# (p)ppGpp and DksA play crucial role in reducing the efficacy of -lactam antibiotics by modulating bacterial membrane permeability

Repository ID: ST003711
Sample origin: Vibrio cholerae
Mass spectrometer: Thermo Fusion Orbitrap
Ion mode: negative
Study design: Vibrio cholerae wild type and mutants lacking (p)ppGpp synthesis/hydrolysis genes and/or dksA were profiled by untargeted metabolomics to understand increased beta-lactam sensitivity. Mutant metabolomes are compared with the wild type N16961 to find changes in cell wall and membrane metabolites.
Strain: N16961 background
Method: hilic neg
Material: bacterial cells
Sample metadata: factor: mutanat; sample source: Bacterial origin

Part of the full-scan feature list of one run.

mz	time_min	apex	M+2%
838.340	1.94	1.8e4	-
642.995	1.94	1.7e4	-
702.309	1.94	1.6e4	-
981.678	1.94	1.2e4	-
643.661	1.94	1.2e4	-
799.342	1.94	1.2e4	-
835.761	1.94	1.0e4	-
948.506	1.94	9.5e3	-
479.992	1.97	2.7e4	-
435.489	1.97	2.6e4	-
275.481	1.97	2.2e4	-
466.984	1.97	2.1e4	-
949.245	1.97	2.1e4	50
443.990	1.97	1.9e4	-
461.658	1.97	1.8e4	-
976.686	1.97	1.7e4	-
214.908	1.97	1.5e4	-
519.987	1.97	1.4e4	-
749.002	1.97	1.3e4	-
380.489	1.97	1.0e4	-
904.761	1.97	9.0e3	-
696.998	1.97	9.0e3	-
918.010	1.97	8.1e3	-
841.335	2.00	2.3e4	-
464.321	2.00	2.1e4	-
930.264	2.00	1.9e4	-
875.339	2.00	1.8e4	-
943.763	2.00	1.6e4	-
604.997	2.00	1.5e4	-
748.336	2.00	1.4e4	-
586.664	2.00	1.4e4	-
257.078	2.00	1.3e4	-
163.902	2.00	1.3e4	-
840.338	2.00	1.2e4	-
889.013	2.00	1.0e4	-
841.502	2.00	9.5e3	-
944.512	2.03	4.8e4	-
945.511	2.03	4.7e4	-
931.760	2.03	2.0e4	-
948.007	2.03	1.9e4	-
834.512	2.03	1.7e4	-
606.329	2.03	1.6e4	-
843.738	2.03	1.5e4	-
928.343	2.03	1.5e4	-
804.668	2.03	1.5e4	-
870.679	2.03	1.4e4	-
842.241	2.03	1.4e4	-
925.014	2.03	1.3e4	-
589.992	2.03	1.2e4	-
702.975	2.03	1.2e4	-
763.341	2.03	1.1e4	-
978.683	2.06	3.6e4	-
978.017	2.06	3.1e4	-
977.352	2.06	2.6e4	-
874.673	2.06	2.4e4	-
877.759	2.06	2.2e4	-
515.327	2.06	2.1e4	-
890.511	2.06	2.0e4	-
892.008	2.06	1.9e4	-
838.756	2.06	1.8e4	-
946.259	2.06	1.4e4	-
835.677	2.06	1.3e4	-
549.997	2.06	1.1e4	-
987.657	2.06	1.1e4	-
730.502	2.06	1.0e4	-
622.665	2.06	8.7e3	-
835.511	2.09	4.1e4	-
659.332	2.09	3.9e4	-
982.011	2.09	3.6e4	-
942.016	2.09	3.1e4	-
873.342	2.09	2.9e4	-
658.000	2.09	2.8e4	-
661.329	2.09	2.5e4	-
801.340	2.09	2.4e4	-
927.011	2.09	2.1e4	-
446.653	2.09	1.9e4	-
819.008	2.09	1.9e4	-
764.007	2.09	1.8e4	-
438.485	2.09	1.8e4	-
927.677	2.09	1.8e4	-
944.761	2.09	1.7e4	-
452.278	2.09	1.6e4	-
543.493	2.09	1.5e4	-
606.994	2.09	1.4e4	-
286.071	2.09	1.3e4	-
981.013	2.09	1.3e4	-
639.002	2.09	1.1e4	-
733.332	2.09	1.1e4	-
951.741	2.09	9.8e3	-
876.261	2.09	9.8e3	-
218.903	2.09	9.4e3	-
693.336	2.12	5.6e4	-
944.013	2.12	5.4e4	-
551.328	2.12	2.9e4	-
382.486	2.12	2.8e4	-
983.342	2.12	2.4e4	-
803.337	2.12	2.3e4	-
657.335	2.12	2.3e4	-
623.331	2.12	1.5e4	-
728.005	2.12	1.4e4	-
